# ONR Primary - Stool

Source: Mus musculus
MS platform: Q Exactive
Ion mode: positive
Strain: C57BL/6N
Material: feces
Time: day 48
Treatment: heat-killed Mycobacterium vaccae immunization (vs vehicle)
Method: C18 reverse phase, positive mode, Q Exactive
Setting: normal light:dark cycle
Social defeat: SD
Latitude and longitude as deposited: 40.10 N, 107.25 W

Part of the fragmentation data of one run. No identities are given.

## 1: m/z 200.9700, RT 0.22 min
84.960 | 9.2
134.999 | 26.2
141.102 | 3.9
144.983 | 2.6
153.009 | 12.3
162.994 | 27.4
172.978 | 10.8
190.989 | 100.0
191.990 | 8.2
200.973 | 22.2

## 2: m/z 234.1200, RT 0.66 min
69.019 | 6.0
70.066 | 8.0
74.060 | 14.4
84.081 | 7.5
85.046 | 6.2
129.914 | 7.9
145.064 | 6.1
188.121 | 6.6
229.929 | 6.6
234.124 | 100.0

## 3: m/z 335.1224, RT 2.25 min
66.990 | 6.8
70.065 | 8.2
144.003 | 7.3
275.101 | 10.8
335.122 | 100.0

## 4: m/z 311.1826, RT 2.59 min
84.081 | 7.7
126.055 | 4.0
134.097 | 8.1
190.843 | 4.6
197.129 | 5.9
263.162 | 5.7
265.178 | 8.8
293.172 | 14.8
299.825 | 4.8
311.183 | 100.0

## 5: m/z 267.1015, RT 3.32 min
84.081 | 54.7
95.120 | 54.2
160.936 | 51.9
185.843 | 51.9
186.181 | 50.7
225.091 | 100.0

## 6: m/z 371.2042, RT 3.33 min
50.073 | 4.3
184.912 | 4.8
353.194 | 5.9
371.204 | 100.0

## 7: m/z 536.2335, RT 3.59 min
59.025 | 2.2
168.955 | 2.8
182.083 | 2.8
216.757 | 3.1
226.256 | 2.8
449.083 | 3.1
500.214 | 15.0
518.226 | 11.2
536.235 | 100.0

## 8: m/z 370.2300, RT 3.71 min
98.942 | 5.2
271.030 | 6.0
283.095 | 8.8
370.228 | 100.0

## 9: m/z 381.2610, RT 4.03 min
54.917 | 4.8
56.045 | 6.2
109.073 | 7.0
340.662 | 8.8
381.262 | 100.0

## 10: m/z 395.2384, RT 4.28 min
72.081 | 43.6
107.085 | 57.4
155.925 | 63.0
173.097 | 61.7
271.120 | 100.0
272.128 | 59.4
368.043 | 54.7

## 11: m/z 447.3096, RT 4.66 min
75.027 | 100.0
81.070 | 16.1
124.075 | 22.2
216.871 | 16.3

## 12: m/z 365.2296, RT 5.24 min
72.081 | 23.0
109.101 | 5.9
233.874 | 6.1
239.742 | 6.7
348.292 | 11.8
365.228 | 100.0

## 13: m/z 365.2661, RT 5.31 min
52.940 | 1.7
80.064 | 1.6
132.869 | 2.1
365.267 | 100.0

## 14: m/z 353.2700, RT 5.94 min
67.054 | 8.2
81.070 | 15.7
93.070 | 12.2
95.086 | 14.6
109.101 | 9.7
149.132 | 12.5
173.133 | 8.7
230.141 | 8.7
261.221 | 15.5
353.268 | 100.0

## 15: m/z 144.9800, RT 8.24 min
62.929 | 18.6
103.956 | 14.0
121.966 | 100.0
144.982 | 3.3

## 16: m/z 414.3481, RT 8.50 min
89.986 | 3.8
91.913 | 4.1
121.102 | 4.7
150.068 | 21.3
151.075 | 100.0
152.083 | 6.4
191.107 | 26.4
267.271 | 4.4
409.696 | 3.9
414.349 | 53.5

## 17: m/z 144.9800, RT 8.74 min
62.929 | 19.1
103.955 | 13.8
121.966 | 100.0
144.982 | 3.4

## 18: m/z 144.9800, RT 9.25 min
62.929 | 19.4
103.956 | 13.6
121.966 | 100.0
144.982 | 3.7

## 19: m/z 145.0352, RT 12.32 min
62.929 | 8.7
84.960 | 10.1
97.008 | 7.9
103.955 | 8.2
121.966 | 47.5
122.019 | 100.0
126.955 | 3.2

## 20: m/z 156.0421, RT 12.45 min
72.937 | 51.8
74.097 | 9.2
90.948 | 12.9
113.964 | 67.9
114.966 | 12.8
115.964 | 21.0
131.975 | 21.1
132.959 | 18.6
142.967 | 22.5
156.042 | 100.0
